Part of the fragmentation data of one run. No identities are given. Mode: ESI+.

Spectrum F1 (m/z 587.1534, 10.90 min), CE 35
519.237 : 100
541.204 : 3

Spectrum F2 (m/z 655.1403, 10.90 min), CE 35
519.268 : 100
587.075 : 41
609.162 : 10

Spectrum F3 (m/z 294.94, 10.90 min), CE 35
226.958 : 100

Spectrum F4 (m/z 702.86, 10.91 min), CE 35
566.747 : 100
430.797 : 46
634.835 : 36
498.844 : 13
362.873 : 5
634.201 : 3
679.347 : 2
643.225 : 2

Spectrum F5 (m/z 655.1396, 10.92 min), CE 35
519.250 : 100
587.175 : 43
609.097 : 11

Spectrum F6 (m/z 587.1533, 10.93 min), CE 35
519.218 : 100
541.234 : 3

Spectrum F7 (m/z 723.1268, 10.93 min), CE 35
587.149 : 100
677.084 : 94
655.021 : 71
519.339 : 22
700.065 : 2

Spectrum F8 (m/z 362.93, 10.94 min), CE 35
226.846 : 100

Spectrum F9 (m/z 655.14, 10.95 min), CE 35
519.222 : 100
587.104 : 43
609.198 : 11

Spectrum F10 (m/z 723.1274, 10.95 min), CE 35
587.185 : 100
677.129 : 86
655.054 : 60
519.293 : 17

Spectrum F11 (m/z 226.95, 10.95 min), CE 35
210.031 : 100
158.966 : 37
209.060 : 29
179.962 : 10
110.012 : 8
137.822 : 8
155.992 : 5
181.023 : 2

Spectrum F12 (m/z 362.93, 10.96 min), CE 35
226.854 : 100
158.895 : 2

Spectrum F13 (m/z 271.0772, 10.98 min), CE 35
253.027 : 100
254.045 : 27
227.046 : 15
198.033 : 14
200.057 : 6
210.056 : 2
145.034 : 2
207.069 : 2

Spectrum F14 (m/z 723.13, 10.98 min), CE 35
587.070 : 100
677.071 : 91
654.989 : 72
519.219 : 20
631.303 : 2

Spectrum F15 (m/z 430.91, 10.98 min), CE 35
362.752 : 100
294.758 : 14
226.904 : 10

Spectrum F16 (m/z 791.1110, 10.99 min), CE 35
655.038 : 100
745.052 : 74
722.755 : 33
731.260 : 30
773.256 : 25
629.387 : 16
541.417 : 15
467.337 : 14
521.180 : 14
762.203 : 13
757.164 : 13
756.351 : 10
581.231 : 9
701.137 : 9
519.361 : 8
731.912 : 8
671.020 : 7
758.075 : 7

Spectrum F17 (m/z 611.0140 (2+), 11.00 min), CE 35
474.930 : 100
542.941 : 76
564.993 : 27
407.080 : 21
339.154 : 20
497.049 : 3

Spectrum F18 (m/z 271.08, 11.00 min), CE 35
253.060 : 100
254.051 : 34
198.104 : 16
227.141 : 11
200.106 : 7
210.104 : 2
209.055 : 2

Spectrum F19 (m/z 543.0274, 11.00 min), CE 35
406.973 : 100
474.997 : 20
497.018 : 13
339.125 : 10

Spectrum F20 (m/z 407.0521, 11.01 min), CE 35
339.012 : 100
271.154 : 5

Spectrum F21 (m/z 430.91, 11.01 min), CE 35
362.736 : 100
294.773 : 10
226.907 : 8

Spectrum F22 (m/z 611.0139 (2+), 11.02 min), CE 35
474.898 : 100
542.892 : 77
564.971 : 29
406.968 : 26
339.106 : 20

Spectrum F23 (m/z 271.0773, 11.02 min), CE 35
253.060 : 100
254.143 : 30
198.089 : 16
227.137 : 9
200.036 : 8
210.075 : 2

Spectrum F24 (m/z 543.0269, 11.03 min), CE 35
407.001 : 100
474.969 : 23
497.051 : 13
339.093 : 9

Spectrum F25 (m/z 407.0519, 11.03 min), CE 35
339.009 : 100
271.084 : 6

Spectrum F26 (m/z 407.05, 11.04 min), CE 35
339.016 : 100
271.153 : 5

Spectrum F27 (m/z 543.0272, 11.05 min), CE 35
407.068 : 100
474.933 : 23
496.964 : 11
339.015 : 9

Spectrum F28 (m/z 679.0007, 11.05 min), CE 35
610.896 : 100
632.774 : 68
542.556 : 64
618.310 : 44
655.964 : 27
543.186 : 25
606.161 : 23
662.034 : 23
648.899 : 21
661.130 : 17
663.189 : 17
609.787 : 15
645.301 : 13
648.053 : 13
670.483 : 8
642.842 : 8
519.229 : 8
597.103 : 7

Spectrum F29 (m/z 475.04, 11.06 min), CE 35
339.133 : 100
407.026 : 68
249.165 : 5
428.968 : 3

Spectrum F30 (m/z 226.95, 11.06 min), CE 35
210.089 : 100
158.837 : 40
209.011 : 26
179.940 : 9
137.897 : 7
156.040 : 5
109.959 : 5
180.993 : 3
191.938 : 2

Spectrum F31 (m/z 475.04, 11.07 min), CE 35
339.032 : 100
406.985 : 75
429.007 : 4
456.901 : 3
452.225 : 2

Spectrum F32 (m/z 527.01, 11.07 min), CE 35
458.825 : 100
480.889 : 20
390.822 : 16
503.169 : 7
509.005 : 3
322.942 : 3
519.144 : 2

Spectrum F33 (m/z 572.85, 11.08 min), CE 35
503.965 : 100
554.864 : 81
436.113 : 62
504.952 : 61
375.278 : 36
549.958 : 33
346.153 : 27
548.960 : 25
291.217 : 19
538.912 : 19
426.953 : 18
555.960 : 17
554.088 : 15
542.133 : 9
503.016 : 8
526.067 : 8
526.833 : 6
249.209 : 6

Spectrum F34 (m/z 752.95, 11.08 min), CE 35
684.523 : 100
429.015 : 78
729.721 : 75
719.354 : 67
706.999 : 64
734.784 : 46
593.281 : 40
744.534 : 29
693.067 : 29
704.080 : 26
710.452 : 23
612.080 : 23
650.827 : 19
616.811 : 19
727.562 : 18
509.217 : 18
736.062 : 16
683.073 : 15

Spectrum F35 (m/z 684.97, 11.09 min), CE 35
638.931 : 100
661.878 : 78
650.788 : 33
667.039 : 27
617.051 : 17
641.769 : 14
675.806 : 13
594.235 : 12
666.286 : 11
616.105 : 10
668.012 : 8
594.954 : 7
585.974 : 7
655.232 : 7
676.477 : 6
649.150 : 6
516.975 : 5
624.361 : 5

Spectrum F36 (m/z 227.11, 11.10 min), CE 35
210.032 : 100
209.036 : 31
158.821 : 28
179.978 : 11
109.926 : 7
137.943 : 7
156.086 : 7
180.954 : 4

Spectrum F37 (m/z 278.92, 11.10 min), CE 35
232.925 : 100
260.815 : 11

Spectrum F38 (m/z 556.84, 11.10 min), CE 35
538.028 : 100
539.081 : 70
540.118 : 29
548.578 : 27
521.017 : 17
542.308 : 16
533.873 : 13
522.148 : 11
452.785 : 10
287.091 : 10
488.826 : 10
510.246 : 8
502.967 : 7
454.985 : 7
522.918 : 7
528.314 : 7
487.764 : 6
271.093 : 6

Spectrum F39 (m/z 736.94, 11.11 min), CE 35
690.744 : 100
718.792 : 18
713.593 : 7
728.336 : 5
668.730 : 5
718.186 : 4
600.989 : 3
638.978 : 3

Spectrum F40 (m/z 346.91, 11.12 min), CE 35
328.039 : 100
306.797 : 59
328.952 : 43
227.036 : 24
278.060 : 23
331.293 : 20
312.902 : 13
248.111 : 7
143.053 : 7
209.251 : 6
278.915 : 3
301.851 : 2

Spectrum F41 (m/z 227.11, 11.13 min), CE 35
210.111 : 100
209.109 : 32
158.931 : 18
179.994 : 9
109.998 : 7
137.921 : 7
156.109 : 5
180.911 : 4
192.084 : 3

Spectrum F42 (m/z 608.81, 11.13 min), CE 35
590.814 : 100
585.350 : 60
590.161 : 51
510.923 : 47
540.997 : 40
598.940 : 23
573.946 : 21
271.109 : 21
562.826 : 21
572.880 : 18
592.039 : 18
539.943 : 17
519.285 : 17
534.939 : 17
574.878 : 15
452.936 : 14
386.960 : 13
599.708 : 12

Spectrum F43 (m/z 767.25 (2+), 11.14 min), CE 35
519.320 : 100
669.014 : 6

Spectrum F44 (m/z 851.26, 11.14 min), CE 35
689.309 : 100
527.267 : 44
791.338 : 33
671.311 : 30
509.202 : 29
365.217 : 9
629.332 : 9
347.104 : 7
690.369 : 4
731.482 : 3
833.268 : 3

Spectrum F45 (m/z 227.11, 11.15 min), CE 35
210.042 : 100
209.097 : 34
179.989 : 10
137.937 : 8
158.856 : 7
156.072 : 7
109.896 : 5
180.962 : 4
192.085 : 2

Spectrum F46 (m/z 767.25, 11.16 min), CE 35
519.315 : 100
668.939 : 3

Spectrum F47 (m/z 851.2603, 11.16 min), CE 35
689.348 : 100
527.231 : 39
791.356 : 38
671.370 : 38
509.247 : 27
801.696 : 10
629.412 : 9
690.313 : 7
365.210 : 7
347.197 : 6
767.277 : 6
792.434 : 4
752.892 : 4
731.334 : 4
805.261 : 4
833.359 : 3
832.743 : 3
510.299 : 3

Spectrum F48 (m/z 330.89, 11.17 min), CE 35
284.948 : 100

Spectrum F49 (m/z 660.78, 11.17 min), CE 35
562.836 : 100
642.739 : 47
644.112 : 35
614.828 : 24
413.123 : 15
637.136 : 14
611.152 : 11
593.001 : 10
435.094 : 8
624.790 : 6
544.902 : 6
652.402 : 5
590.320 : 4
554.921 : 4
249.209 : 3
452.864 : 3
637.964 : 3
577.065 : 2

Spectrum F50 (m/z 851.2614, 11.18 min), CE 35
689.303 : 100
527.223 : 47
509.340 : 32
671.323 : 32
791.360 : 27
629.308 : 11
347.179 : 7
365.277 : 6
690.257 : 5
792.359 : 3
731.283 : 3
833.344 : 2

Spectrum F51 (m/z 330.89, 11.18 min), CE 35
284.880 : 100

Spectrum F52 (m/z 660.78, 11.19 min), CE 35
562.907 : 100
642.785 : 44
612.134 : 7
610.978 : 7
544.820 : 7
637.051 : 6
614.637 : 6
644.123 : 5
624.773 : 3
413.300 : 3
637.702 : 2
435.251 : 2

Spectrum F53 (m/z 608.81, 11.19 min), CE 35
590.885 : 100
510.881 : 36
599.218 : 22
589.874 : 12
558.914 : 11
567.653 : 10
446.970 : 9
591.864 : 8
507.055 : 8
584.997 : 7
572.879 : 7
575.007 : 7
369.219 : 6
492.857 : 5
563.260 : 5
524.991 : 4
516.101 : 3
327.143 : 3

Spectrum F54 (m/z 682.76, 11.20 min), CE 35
664.897 : 100
584.926 : 41
664.077 : 30
646.893 : 28
672.944 : 24
592.361 : 16
520.323 : 14
632.856 : 10
636.903 : 9
666.123 : 8
562.306 : 7
591.297 : 6
584.012 : 6
634.075 : 5
674.803 : 5
673.914 : 4
614.926 : 4
624.080 : 4

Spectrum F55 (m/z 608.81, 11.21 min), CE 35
511.066 : 100
562.414 : 5
516.773 : 4
590.914 : 3
585.241 : 3
558.908 : 2
563.117 : 2
590.157 : 2

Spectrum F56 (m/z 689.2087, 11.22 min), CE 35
527.261 : 100
509.266 : 70
629.339 : 29
365.139 : 21
347.208 : 16
671.083 : 11
630.335 : 7
510.296 : 7
528.226 : 5
467.299 : 5
652.974 : 4
569.320 : 2
366.271 : 2

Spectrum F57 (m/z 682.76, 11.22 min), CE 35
664.965 : 100
636.613 : 63
664.293 : 41
590.875 : 36
646.883 : 33
592.259 : 32
673.124 : 32
584.899 : 30
621.904 : 24
633.053 : 19
657.057 : 16
674.054 : 15
674.904 : 14
583.830 : 13
659.250 : 12
614.793 : 11
622.793 : 10
634.134 : 9

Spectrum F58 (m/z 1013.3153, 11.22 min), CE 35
851.473 : 100
953.392 : 59
914.898 : 43
689.400 : 37
833.346 : 31
671.359 : 20
509.307 : 14
527.218 : 12
791.356 : 12
893.470 : 7
629.549 : 6
954.482 : 5
963.904 : 5
995.475 : 4
852.490 : 3

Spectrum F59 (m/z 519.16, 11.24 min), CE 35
271.098 : 100
253.133 : 7
420.965 : 7
501.109 : 4
502.249 : 3
254.029 : 3
448.261 : 2

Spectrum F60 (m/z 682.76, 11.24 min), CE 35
664.795 : 100
592.261 : 36
584.838 : 32
646.782 : 32
637.111 : 21
666.020 : 18
614.884 : 18
520.250 : 17
663.837 : 17
672.973 : 13
633.039 : 13
566.863 : 12
562.323 : 8
519.278 : 8
634.155 : 8
656.993 : 6
673.742 : 6
563.204 : 6

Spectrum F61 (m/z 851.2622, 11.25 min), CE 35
689.338 : 100
527.256 : 49
791.298 : 38
671.307 : 32
690.292 : 30
509.236 : 29
792.384 : 12
672.346 : 11
629.385 : 9
528.364 : 9
510.208 : 7
347.178 : 6
365.189 : 6
833.288 : 4
731.340 : 3
467.219 : 3

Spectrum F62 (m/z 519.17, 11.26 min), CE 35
271.083 : 100
253.154 : 7
501.174 : 4
254.154 : 3
420.951 : 2
502.215 : 2
448.307 : 2

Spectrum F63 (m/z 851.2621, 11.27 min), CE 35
689.335 : 100
791.366 : 45
527.253 : 43
690.358 : 35
509.191 : 32
671.321 : 29
792.365 : 26
672.314 : 15
528.312 : 12
510.251 : 10
347.174 : 10
629.316 : 9
365.281 : 8
630.362 : 4
834.539 : 4
731.395 : 4
821.749 : 3
467.415 : 3

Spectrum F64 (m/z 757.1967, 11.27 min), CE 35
711.197 : 100
689.360 : 70
519.242 : 36
651.014 : 21
739.058 : 13
520.337 : 10
508.168 : 7
740.085 : 7
718.982 : 7
697.061 : 6
710.511 : 6
591.277 : 6
509.257 : 5
733.782 : 5
747.878 : 4
738.172 : 4
722.892 : 3
548.908 : 3

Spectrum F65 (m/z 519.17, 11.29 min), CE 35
271.150 : 100
253.086 : 7
502.243 : 4
501.131 : 3
254.069 : 2

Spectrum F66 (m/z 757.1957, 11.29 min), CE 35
711.240 : 100
688.851 : 45
520.310 : 31
689.518 : 30
519.508 : 15
739.661 : 12
720.894 : 10
628.683 : 10
651.417 : 9
728.119 : 9
718.948 : 8
492.791 : 7
696.309 : 7
683.594 : 7
669.158 : 6
620.586 : 6
566.145 : 6
429.425 : 5

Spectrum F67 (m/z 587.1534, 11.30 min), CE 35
519.218 : 100
541.013 : 3

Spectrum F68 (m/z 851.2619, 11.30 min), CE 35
689.306 : 100
527.288 : 55
791.316 : 42
671.308 : 35
690.278 : 34
509.273 : 28
792.355 : 18
672.280 : 11
528.345 : 9
629.288 : 9
347.165 : 8
510.285 : 7
833.484 : 5
365.244 : 4
630.412 : 3
731.418 : 3
793.521 : 2
834.221 : 2

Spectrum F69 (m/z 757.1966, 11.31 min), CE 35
711.139 : 100
689.271 : 74
651.052 : 12
591.293 : 5
733.797 : 4
519.273 : 3
620.833 : 3
520.403 : 2
718.852 : 2

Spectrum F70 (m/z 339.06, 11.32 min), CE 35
271.107 : 100

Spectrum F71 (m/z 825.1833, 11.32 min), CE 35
689.209 : 100
778.737 : 58
519.248 : 42
756.865 : 39
705.245 : 25
767.316 : 15
698.704 : 13
788.792 : 12
717.156 : 12
756.173 : 12
708.858 : 8
806.941 : 7
808.136 : 7
779.428 : 7
802.229 : 5
801.364 : 5
691.370 : 5
764.974 : 4

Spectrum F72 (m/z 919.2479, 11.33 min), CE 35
872.962 : 100
850.504 : 44
782.646 : 38
882.973 : 34
895.746 : 30
860.926 : 20
792.621 : 14
790.589 : 13
859.053 : 9
858.401 : 8
851.325 : 8
802.940 : 8
689.408 : 7
885.002 : 7
799.031 : 7
859.812 : 6
839.760 : 5
881.518 : 5

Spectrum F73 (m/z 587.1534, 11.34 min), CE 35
519.240 : 100
541.197 : 4
527.229 : 4
460.818 : 2

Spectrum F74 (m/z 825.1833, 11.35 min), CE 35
689.438 : 100
756.590 : 99
778.839 : 95
519.202 : 47
688.733 : 44
718.351 : 42
789.070 : 31
801.711 : 29
757.352 : 28
705.134 : 27
708.737 : 27
698.835 : 24
766.951 : 23
808.226 : 21
806.568 : 20
706.926 : 19
765.013 : 16
693.089 : 15

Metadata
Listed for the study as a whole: food metagenome, blank sample
Mass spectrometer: LTQ-FT (Thermo Fisher Scientific)
Run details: organism: food metagenome; food: Pork sausage Vienna
Study: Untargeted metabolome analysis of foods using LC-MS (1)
